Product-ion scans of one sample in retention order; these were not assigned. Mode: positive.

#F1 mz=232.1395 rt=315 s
m/z: 132.0841 133.0914 134.0989 135.1075 146.1024 158.1014 160.0786 161.0866 162.0949 174.0971 175.1033 176.1121 189.0833 190.0848 203.0991 204.1070 205.1076 217.1121 232.1392
Abund: 3 3 4 5 4 7 3 12 7 3 14 14 33 4 3 100 8 2 20

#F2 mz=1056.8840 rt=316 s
m/z: 86.0991 120.0835 136.0789 169.1385 183.1533 185.1700 197.1331 211.1496 213.1654 226.1244 231.1757 258.1156 292.1374 310.2204 360.2025 409.2942 421.1818 441.3192 547.8566 615.8867 657.3910 730.9696 731.4741 731.9745 743.7790 744.1112 744.4458 781.4658 781.8065 921.5378 921.8659 922.2034 922.5389 985.0809 985.5802 986.0838
Abund: 36 48 100 79 26 56 88 31 58 28 60 50 57 77 25 31 45 79 26 27 31 80 83 37 24 34 26 28 38 47 56 53 38 35 43 25

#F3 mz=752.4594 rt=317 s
m/z: 70.0683 86.0993 120.0836 136.0794 169.1375 181.1027 183.1548 185.1689 197.1347 211.1516 213.1660 226.1602 227.1131 227.1801 231.1761 232.1827 233.1717 234.1714 244.1741 249.1657 258.1148 261.1667 262.1692 277.1627 292.1367 374.2536 375.2573 405.2234 421.1836 441.3145 534.2731 537.3220 583.3382 654.3942 665.3839 711.4139
Abund: 14 52 38 30 18 8 19 13 16 14 13 9 9 8 71 15 83 9 8 13 15 100 18 12 28 47 13 16 16 7 13 14 7 12 15 16

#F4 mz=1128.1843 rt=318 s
m/z: 136.0794 211.1490 231.1766 233.1718 258.1153 261.1671 262.1686 292.1362 324.2372 374.2549 375.2553 405.2260 421.1833 441.3184 442.3217 473.2877 509.3268 534.2700 537.3232 665.3826 666.3832 681.3442 766.4320 794.4312 795.4326 898.5797 990.5595 1012.5945 1013.1016 1013.6022 1069.1481 1069.6416 1094.7048 1095.7061 1103.6440 1128.1865
Abund: 8 8 8 21 11 62 10 17 8 54 14 12 21 38 8 12 11 10 15 20 10 10 8 50 22 8 8 8 12 8 7 11 11 7 10 100

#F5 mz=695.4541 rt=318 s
m/z: 70.0678 86.0990 98.0990 112.1151 120.0840 129.1056 155.0869 183.1532 183.1894 211.1480 211.1860 212.1882 227.1061 231.1755 239.1782 240.1844 245.1312 296.2065 324.2346 353.2325 360.2015 376.2283 425.7622 441.3185 461.2942 461.8001 475.2979 475.8008 523.8248 524.3201 524.8253 580.3694 580.8666 581.3695 636.9188 637.4072
Abund: 12 18 6 51 6 7 6 30 10 23 100 13 7 35 46 7 5 18 10 8 8 7 6 14 10 7 39 19 21 12 6 21 18 8 6 7

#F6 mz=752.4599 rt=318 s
m/z: 70.0680 86.0993 101.0743 118.0890 120.0837 136.0789 169.1384 181.1034 183.1536 185.1712 197.1337 211.1498 227.1825 231.1764 232.1801 233.1708 234.1759 249.1671 258.1156 261.1665 262.1695 277.1605 292.1370 324.2378 340.1701 374.2535 375.2541 405.2247 421.1828 441.3199 509.3260 534.2719 537.3201 665.3863 666.3893 711.4109
Abund: 18 40 8 10 32 29 19 10 13 12 16 15 6 76 14 71 11 13 16 100 23 9 27 9 6 45 12 16 17 13 7 9 10 9 8 15

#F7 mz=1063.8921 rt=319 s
m/z: 86.0991 120.0830 136.0789 169.1387 183.1542 185.1701 197.1338 211.1503 213.1661 231.1761 258.1155 292.1381 310.2208 324.2381 354.2226 367.2454 421.1840 441.3172 442.3217 547.8557 615.8901 616.3928 666.7367 672.4305 730.9721 731.4742 731.9761 791.1559 888.5693 930.8803 931.2101 931.5441 931.8791 999.0984 999.6027 1034.6379
Abund: 39 36 88 96 25 50 74 33 45 85 42 64 69 26 25 26 55 80 27 23 39 29 22 25 100 80 37 23 23 26 45 35 22 24 21 26

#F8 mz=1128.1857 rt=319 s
m/z: 136.0788 211.1493 231.1766 233.1704 249.1655 258.1145 261.1672 262.1697 292.1363 324.2368 374.2542 375.2567 405.2234 421.1849 441.3202 442.3253 509.3250 534.2695 537.3223 554.3503 665.3840 666.3874 681.3433 766.4349 794.4305 795.4329 796.4354 898.5732 990.5538 1012.5992 1013.0992 1069.6453 1094.7042 1095.7078 1103.6417 1128.1846
Abund: 9 13 10 23 9 15 76 14 21 9 64 13 20 21 39 12 14 11 16 7 23 9 9 7 48 24 8 10 10 9 10 8 10 9 10 100

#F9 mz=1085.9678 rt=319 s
m/z: 136.0788 197.1331 213.1652 226.1255 245.1205 263.1461 264.1495 296.2054 340.1711 360.2017 361.2048 362.2058 365.2284 376.2333 395.2757 453.2571 455.2748 459.2716 583.3421 609.3577 620.3610 638.3694 639.3720 707.4122 707.9130 827.4532 834.4902 924.5322 925.0287 925.5364 933.5662 984.5828 1032.6382 1033.6407 1034.6459
Abund: 2 5 3 3 10 18 4 5 10 100 27 4 3 3 4 5 2 4 6 3 4 5 2 5 5 3 3 4 5 4 3 4 8 6 3

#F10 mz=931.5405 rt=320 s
m/z: 86.0988 136.0790 143.1217 169.1375 171.1175 183.1544 197.1346 231.1763 233.1339 245.1199 246.1242 258.1155 261.1299 292.1381 340.1708 342.1903 360.2024 421.1855 441.3175 453.2567 455.2778 583.3385 584.3428 613.8193 649.3398 649.8435 722.8760 723.3745 734.3939 779.4196 779.9173 827.4520 828.4529 835.9613 836.4604 864.4743
Abund: 16 28 32 22 16 14 17 42 24 100 15 13 20 12 18 15 14 13 16 13 17 34 14 17 36 21 17 14 14 18 16 16 13 14 13 15

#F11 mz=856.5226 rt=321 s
m/z: 86.0986 131.1208 136.0781 169.1379 183.1533 185.1706 197.1326 211.1496 231.1763 242.1566 258.1160 292.1382 310.2216 313.1959 314.1987 324.2360 332.2055 347.1813 405.2255 421.1833 432.2722 441.3196 445.2930 460.2682 461.2761 489.2907 545.3561 553.8151 573.3546 574.3596 615.8869 686.4430 687.4478 711.4125 730.9678 849.5101
Abund: 36 16 37 36 23 21 28 25 100 70 23 26 17 70 13 14 36 18 13 24 19 33 23 61 27 13 15 17 60 26 17 58 22 14 13 15

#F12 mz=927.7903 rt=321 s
m/z: 86.0995 136.0797 143.1216 169.1382 171.1165 197.1342 211.1493 213.1649 231.1756 233.1350 245.1203 246.1227 261.1298 292.1378 340.1712 342.1915 355.1724 421.1829 441.3204 453.2583 455.2772 583.3403 584.3417 613.8209 638.3704 649.3401 649.8415 722.8765 723.3784 734.3946 779.4127 779.9221 827.4547 828.4544 836.4704 864.4810
Abund: 12 16 22 16 11 18 10 10 22 15 100 13 11 8 21 11 8 8 9 13 16 37 11 10 13 20 13 13 9 8 13 9 19 12 9 10

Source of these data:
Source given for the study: food metagenome
MS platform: maXis
Preparation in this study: Ethanol extraction of food samples; C18 reversed-phase UHPLC on a Bruker maXis Impact, positive-mode LC-MS/MS.
This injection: material: Formula (go max); extract: ethanol; food group: Infant_formula_NFS; method: C18 RP-UHPLC, positive mode, maXis Impact
Dataset: GFOP - Food - Plate15 grain
Tags: Global FoodOmics, GFOP, food, grain, metabolome, microbiome
Accession: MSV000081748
